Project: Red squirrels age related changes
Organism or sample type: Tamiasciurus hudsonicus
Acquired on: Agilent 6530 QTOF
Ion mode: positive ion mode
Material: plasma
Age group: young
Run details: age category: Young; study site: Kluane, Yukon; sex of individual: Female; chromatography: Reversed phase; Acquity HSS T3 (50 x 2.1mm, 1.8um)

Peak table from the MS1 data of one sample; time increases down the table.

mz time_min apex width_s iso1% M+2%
144.970 24.67 3.0e3 10 - -
167.067 24.67 2.4e3 14 - -
169.099 24.67 2.1e3 4 - -
381.352 24.68 3.9e3 4 - -
591.265 24.69 5.4e3 8 47 -
812.561 24.69 2.9e3 2 - -
884.528 24.69 2.3e3 22 - -
923.012 24.70 2.2e3 25 - -
146.956 24.71 2.2e3 5 - -
788.563 24.72 9.8e3 3 47 -
766.573 24.72 9.2e3 4 46 46
569.389 24.72 7.9e3 5 39 -
864.534 24.72 6.5e3 4 - -
923.767 24.72 3.4e3 11 - -
838.545 24.72 2.5e3 5 76 -
925.733 24.72 1.2e4 6 65 80
685.590 24.72 1.1e4 5 48 -
834.598 24.72 1.0e4 5 - -
903.743 24.72 9.5e3 5 57 -
877.727 24.72 8.1e3 6 66 -
891.739 24.72 5.3e3 6 90 -
790.573 24.72 4.8e3 5 - -
683.573 24.72 4.4e3 4 46 -
847.677 24.72 4.3e3 7 - -
687.570 24.72 4.1e3 5 - -
491.445 24.72 3.2e3 5 - -
549.418 24.72 3.0e3 5 - -
883.539 24.72 2.9e3 9 - -
822.573 24.72 2.9e3 4 - -
858.563 24.72 2.7e3 2 - -
711.556 24.72 2.6e3 6 57 -
740.563 24.72 2.6e3 7 - -
718.584 24.72 2.4e3 4 - -
913.741 24.72 2.3e3 4 - -
867.536 24.72 2.2e3 4 - -
769.588 24.72 2.2e3 3 - -
920.765 24.72 2.1e3 11 - -
955.773 24.73 8.8e3 6 71 31
856.586 24.73 7.5e3 3 59 -
893.735 24.73 6.5e3 11 - -
853.724 24.73 6.5e3 7 68 -
835.613 24.73 5.3e3 5 46 -
553.393 24.73 5.3e3 7 43 -
779.565 24.73 3.9e3 6 - -
883.766 24.73 3.8e3 7 57 -
921.749 24.73 3.5e3 11 - -
417.772 24.73 3.3e3 5 54 -
816.558 24.73 3.1e3 9 - -
951.754 24.73 2.9e3 6 69 102
724.532 24.73 2.7e3 4 53 -
453.338 24.73 2.6e3 13 - -
886.532 24.73 2.4e3 4 - -
915.719 24.73 2.4e3 6 - -
793.572 24.73 2.4e3 6 - -
880.528 24.73 2.2e3 6 74 67
703.564 24.73 2.2e3 6 - -
688.562 24.73 2.2e3 4 - -
894.750 24.74 8.6e3 10 58 33
917.731 24.74 4.2e3 7 65 -
407.330 24.74 3.9e3 3 - -
792.587 24.74 3.1e3 3 - -
924.783 24.74 3.1e3 11 - -
709.559 24.74 2.3e3 11 67 -
776.554 24.74 2.2e3 3 - -
666.620 24.75 6.6e3 11 60 -
386.762 24.75 3.5e3 6 55 -
876.523 24.75 3.0e3 5 65 68
922.767 24.75 3.0e3 12 - -
824.547 24.75 3.0e3 4 - -
690.619 24.76 5.9e3 11 54 -
814.546 24.76 4.1e3 5 - -
742.570 24.76 3.9e3 6 56 -
764.559 24.76 3.4e3 6 70 -
874.780 24.76 2.4e3 12 - -
807.050 24.77 2.2e3 7 - -
185.109 24.78 3.1e3 9 - -
876.512 24.78 2.9e3 5 - -
866.510 24.78 2.6e3 4 - -
884.527 24.78 2.2e3 9 - -
813.586 24.78 2.2e3 7 - -
776.566 24.78 2.1e3 9 - -
605.281 24.79 9.1e3 5 41 15
852.529 24.79 6.7e3 5 53 50
775.587 24.79 4.6e3 6 - -
874.527 24.79 3.4e3 6 - -
492.348 24.79 3.2e3 5 - -
914.512 24.79 2.6e3 5 66 -
64.016 24.79 2.4e3 15 - -
405.771 24.80 1.3e4 5 55 -
862.553 24.80 3.9e3 7 61 -
913.516 24.80 2.8e3 7 - -
800.561 24.80 2.4e3 7 86 -
583.491 24.80 2.2e3 8 - -
486.452 24.81 4.4e3 5 42 -
139.982 24.81 3.2e3 23 - -
458.420 24.81 2.9e3 5 - -
100.961 24.82 2.1e3 10 - -
116.986 24.82 8.0e3 39 - -
901.732 24.82 6.7e3 5 - -
214.987 24.82 4.3e3 37 - -
290.927 24.82 3.4e3 9 - -
424.777 24.82 3.4e3 8 - -
928.763 24.82 3.0e3 3 - -
866.521 24.82 2.2e3 11 - -
610.187 24.82 2.2e3 3 - -
551.375 24.83 1.2e4 4 34 28
122.977 24.83 3.3e3 25 - -
92.967 24.83 3.0e3 18 - -
444.406 24.83 2.2e3 3 - -
890.532 24.83 2.2e3 14 - -
795.057 24.83 2.1e3 5 - -
144.971 24.84 2.6e3 19 - -
601.517 24.84 2.4e3 17 - -
906.508 24.84 2.1e3 7 - -
790.571 24.85 1.0e4 3 54 36
883.528 24.85 2.6e3 9 - -
857.566 24.85 2.3e3 7 - -
757.618 24.86 7.6e3 4 - -
577.285 24.86 3.7e3 11 - -
841.536 24.87 5.3e3 6 - -
850.547 24.87 7.9e3 4 - -
766.575 24.87 6.9e3 8 56 -
903.513 24.87 2.3e3 7 - -
814.053 24.88 3.8e3 6 37 -
863.517 24.88 3.5e3 7 - -
809.040 24.88 2.5e3 8 - -
844.540 24.89 7.3e3 8 55 25
407.757 24.90 6.4e3 7 54 -
801.053 24.90 3.5e3 7 115 -
780.888 24.90 3.0e3 5 86 -
401.768 24.90 2.9e3 5 - -
782.054 24.90 2.2e3 6 - -
771.572 24.91 5.2e3 5 101 -
391.778 24.91 3.5e3 7 56 -
788.045 24.91 3.2e3 5 - -
652.919 24.91 3.0e3 6 74 -
718.538 24.91 2.6e3 5 41 -
421.268 24.92 7.5e3 7 58 -
813.554 24.92 4.5e3 5 - -
862.512 24.93 6.5e3 7 - -
901.514 24.94 5.6e3 9 80 40
865.518 24.94 2.4e3 13 - -
850.554 24.95 7.7e3 9 54 -
852.508 24.95 4.4e3 10 54 86
158.999 24.96 2.6e3 39 - -
936.506 24.97 2.7e3 7 62 -
146.958 24.97 2.1e3 27 - -
174.958 24.98 8.6e3 10 - -
909.545 24.98 5.5e3 9 - -
901.736 24.98 4.1e3 6 54 78
305.020 24.98 3.1e3 11 - -
170.985 24.98 2.2e3 12 - -
925.731 24.99 5.5e3 5 67 -
113.976 24.99 4.6e3 38 - -
135.926 24.99 3.3e3 10 - -
416.782 24.99 3.0e3 5 51 -
185.109 24.99 2.8e3 17 - -
883.530 24.99 2.8e3 7 - -
955.771 24.99 2.6e3 5 81 -
463.377 24.99 2.3e3 6 - -
856.584 25.00 1.2e4 5 55 24
899.709 25.00 1.1e4 5 - -
835.604 25.00 9.9e3 5 40 -
929.760 25.00 6.7e3 5 66 86
915.655 25.00 5.5e3 5 75 -
893.728 25.00 4.6e3 6 66 -
758.573 25.00 4.4e3 10 58 -
690.617 25.00 4.2e3 5 52 -
853.727 25.00 4.0e3 4 70 42
928.761 25.00 2.9e3 3 - -
666.618 25.00 2.9e3 5 55 -
799.592 25.00 2.7e3 10 - -
847.676 25.00 2.7e3 5 - -
158.012 25.00 2.5e3 24 - -
892.736 25.00 2.4e3 5 - -
921.749 25.00 2.2e3 5 - -
436.779 25.00 2.1e3 4 - -
922.770 25.00 2.1e3 4 90 -
897.696 25.01 1.1e4 5 65 -
879.742 25.01 6.1e3 5 49 46
445.370 25.01 5.7e3 4 36 -
133.930 25.01 5.0e3 9 - -
927.743 25.01 4.9e3 5 - -
185.988 25.01 3.9e3 15 - -
935.733 25.01 3.8e3 4 62 51
685.581 25.01 3.3e3 5 42 -
627.535 25.01 3.1e3 11 60 -
910.544 25.01 3.1e3 11 56 -
797.622 25.01 2.5e3 3 - -
64.016 25.01 2.4e3 8 - -
791.614 25.01 2.2e3 3 - -
877.727 25.01 2.1e3 4 64 -
917.708 25.02 3.4e3 5 61 -
774.601 25.02 3.0e3 4 - -
641.533 25.02 2.4e3 8 47 -
176.953 25.02 5.5e3 10 - -
796.069 25.02 3.7e3 4 - -
767.597 25.02 3.1e3 3 68 -
864.536 25.02 2.1e3 4 - -
745.617 25.03 5.3e3 3 54 -
603.299 25.03 3.8e3 7 47 35
617.279 25.04 1.2e4 5 45 -
866.541 25.04 9.6e3 4 59 51
861.547 25.04 2.4e3 6 - -
908.515 25.04 2.1e3 10 - -
962.511 25.04 2.1e3 5 67 -
809.079 25.06 9.4e3 2 - -
339.183 25.06 7.2e3 5 19 -
404.786 25.06 3.2e3 13 49 -
814.566 25.07 5.1e3 4 - -
890.536 25.07 4.5e3 8 54 -
900.566 25.08 3.3e3 4 52 -
819.573 25.08 2.2e3 7 72 -
829.569 25.09 7.5e3 4 98 -
826.558 25.09 6.9e3 6 96 -
433.764 25.09 5.4e3 5 - -
838.559 25.09 3.3e3 5 113 -
894.554 25.09 3.3e3 4 59 -
446.275 25.09 3.0e3 4 69 -
432.763 25.09 2.8e3 5 61 -
820.579 25.10 1.2e4 6 89 -
361.168 25.10 5.0e3 4 25 41
912.527 25.10 2.8e3 6 64 71
851.565 25.10 2.6e3 6 82 -
840.565 25.10 2.6e3 17 59 -
951.530 25.10 2.1e3 6 81 -
768.555 25.11 5.9e3 4 54 -
383.367 25.11 2.2e3 4 - -
825.560 25.12 2.7e3 8 65 -
814.059 25.16 4.2e3 7 - -
680.446 25.16 2.3e3 9 66 -
337.168 25.17 1.2e4 7 22 44
434.776 25.17 4.1e3 8 43 -
798.088 25.17 3.8e3 5 100 -
806.897 25.17 2.8e3 5 101 -
414.774 25.17 2.6e3 14 40 -
808.071 25.17 2.5e3 10 - -
422.763 25.17 5.0e3 7 46 -
784.568 25.17 2.5e3 3 62 -
421.764 25.18 1.1e4 7 50 -
420.765 25.18 6.9e3 8 53 -
766.537 25.18 4.9e3 6 46 -
679.943 25.18 3.0e3 9 - -
434.274 25.19 6.4e3 11 28 -
888.530 25.20 6.3e3 16 49 57
840.066 25.20 4.0e3 13 30 -
870.554 25.21 6.7e3 11 50 26
824.569 25.22 2.4e3 14 - -
835.049 25.22 2.4e3 6 - -
821.076 25.22 2.3e3 7 - -
876.566 25.22 6.3e3 8 55 -
878.516 25.22 4.0e3 11 51 80
927.528 25.23 5.8e3 10 69 32
861.552 25.23 3.0e3 5 - -
860.543 25.23 3.0e3 4 - -
866.541 25.24 1.2e4 7 51 52
605.313 25.24 3.0e3 6 - -
908.516 25.24 2.7e3 10 - -
962.514 25.25 2.6e3 8 78 -
836.615 25.26 7.5e3 8 52 22
858.594 25.26 4.6e3 6 70 -
720.591 25.26 4.3e3 5 52 -
744.579 25.26 3.9e3 6 56 25
742.573 25.26 2.7e3 5 56 -
144.064 25.26 2.4e3 4 - -
883.530 25.26 2.2e3 14 - -
766.562 25.27 2.3e3 4 67 -
445.372 25.28 2.6e3 4 - -
802.584 25.29 2.7e3 6 90 -
780.577 25.29 2.5e3 6 - -
758.590 25.30 4.5e3 7 52 -
605.293 25.30 3.8e3 4 46 -
822.594 25.30 3.5e3 8 41 -
854.544 25.30 3.5e3 6 61 55
800.604 25.30 2.9e3 12 57 -
167.066 25.30 2.8e3 9 - -
127.958 25.31 1.2e4 286 - -
406.778 25.31 6.1e3 5 51 -
185.107 25.31 2.9e3 9 - -
645.312 25.31 2.4e3 6 41 -
101.965 25.32 7.4e3 213 - -
429.373 25.32 4.4e3 7 35 -
539.408 25.32 3.5e3 10 44 -
815.624 25.32 2.3e3 3 - -
158.999 25.32 3.0e3 24 - -
144.067 25.32 2.5e3 5 - -
919.743 25.32 2.1e3 4 - -
897.699 25.33 8.1e3 15 70 -
205.988 25.33 3.9e3 213 - -
699.578 25.33 3.5e3 11 56 -
146.957 25.33 2.3e3 17 - -
155.003 25.35 4.4e3 213 - -
924.782 25.35 4.3e3 13 - -
666.618 25.35 4.3e3 13 - -
908.767 25.35 3.3e3 15 - -
167.068 25.35 2.9e3 11 - -
820.627 25.35 2.4e3 4 - -
892.736 25.35 2.3e3 11 - -
690.617 25.36 6.8e3 12 51 -
899.709 25.36 6.7e3 15 - -
923.767 25.36 5.5e3 15 - -
917.724 25.36 5.4e3 26 - -
900.777 25.36 5.3e3 15 - -
932.774 25.36 4.0e3 15 - -
885.549 25.36 3.3e3 53 - -
848.703 25.36 2.9e3 10 - -
718.642 25.36 2.2e3 11 - -
879.741 25.37 7.0e3 15 - -
925.739 25.37 5.7e3 15 67 100
133.930 25.37 5.6e3 212 - -
928.768 25.37 4.5e3 11 - -
290.928 25.37 3.2e3 12 - -
819.633 25.37 2.4e3 5 - -
683.573 25.37 2.3e3 15 - -
489.429 25.37 2.2e3 5 - -
173.962 25.37 1.0e4 213 - -
159.983 25.37 7.7e3 213 - -
74.097 25.37 3.1e3 12 - -
921.752 25.37 2.9e3 15 86 -
904.751 25.37 2.4e3 8 - -
453.337 25.37 2.1e3 9 - -
304.944 25.37 2.1e3 7 - -
704.633 25.37 2.1e3 7 - -
930.763 25.38 7.0e3 15 - -
685.564 25.38 6.7e3 9 51 32
918.729 25.38 3.5e3 15 - -
185.109 25.38 3.3e3 24 - -
935.727 25.38 2.6e3 15 - -
272.949 25.38 2.6e3 12 - -
931.768 25.39 7.0e3 15 - -
854.728 25.39 6.4e3 14 - -
847.677 25.39 4.1e3 15 - -
902.750 25.39 3.3e3 9 - -
955.770 25.39 2.9e3 16 - -
667.617 25.39 2.3e3 12 - -
135.926 25.41 4.0e3 212 - -
796.606 25.41 3.7e3 9 - -
909.775 25.41 2.3e3 15 - -
393.293 25.42 4.1e3 8 - -
563.466 25.42 4.0e3 5 43 -
603.302 25.42 3.1e3 6 - -
392.780 25.42 4.3e3 5 - -
92.967 25.42 2.9e3 193 - -
201.009 25.42 2.5e3 84 - -
933.723 25.43 7.0e3 14 61 -
906.512 25.43 2.1e3 17 - -
781.615 25.44 8.6e3 5 - -
782.608 25.44 5.1e3 4 - -
892.556 25.44 4.3e3 7 51 58
399.294 25.44 3.4e3 6 - -
290.930 25.44 2.6e3 3 - -
892.734 25.44 2.2e3 20 - -
425.786 25.45 8.6e3 8 57 -
619.294 25.45 7.8e3 6 44 13
886.549 25.45 2.6e3 51 87 -
595.434 25.45 2.6e3 8 52 -
506.360 25.45 2.4e3 9 - -
858.598 25.46 8.5e3 5 68 25
816.598 25.46 2.7e3 7 65 -
144.066 25.47 2.4e3 5 - -
816.587 25.47 2.4e3 4 - -
437.785 25.47 2.1e3 4 - -
776.542 25.50 2.4e3 4 - -
774.569 25.51 3.8e3 4 64 -
761.608 25.51 2.6e3 3 - -
756.356 25.51 2.1e3 8 - -
752.559 25.52 1.2e4 5 53 23
691.418 25.52 2.4e3 4 89 -
935.393 25.52 2.1e3 7 - -
722.526 25.52 1.1e4 7 52 19
836.410 25.52 5.8e3 7 71 -
380.706 25.52 4.7e3 4 48 -
682.431 25.52 3.7e3 3 74 -
776.425 25.52 3.2e3 8 69 -
381.703 25.52 2.6e3 3 56 -
753.419 25.52 2.3e3 4 - -
747.411 25.53 7.5e3 5 48 17
824.614 25.53 7.5e3 6 59 -
393.229 25.53 5.1e3 5 38 -
401.221 25.53 5.0e3 4 54 -
757.350 25.53 3.1e3 8 53 45
706.499 25.53 2.9e3 7 - -
701.418 25.53 2.9e3 7 - -
721.511 25.53 2.7e3 7 - -
680.482 25.53 2.4e3 6 54 -
402.221 25.53 2.3e3 5 - -
732.512 25.53 2.2e3 5 - -
758.581 25.54 3.6e3 17 - -
765.587 25.54 2.8e3 4 - -
701.411 25.54 2.5e3 8 63 -
144.974 25.55 2.4e3 10 - -
770.606 25.56 5.5e3 6 57 -
784.583 25.57 7.7e3 7 - -
785.616 25.57 4.0e3 5 - -
400.776 25.57 2.6e3 6 - -
503.409 25.57 3.0e3 3 - -
733.544 25.57 2.1e3 10 - -
711.549 25.57 2.1e3 4 - -
142.030 25.57 2.1e3 5 - -
750.541 25.58 4.9e3 6 - -
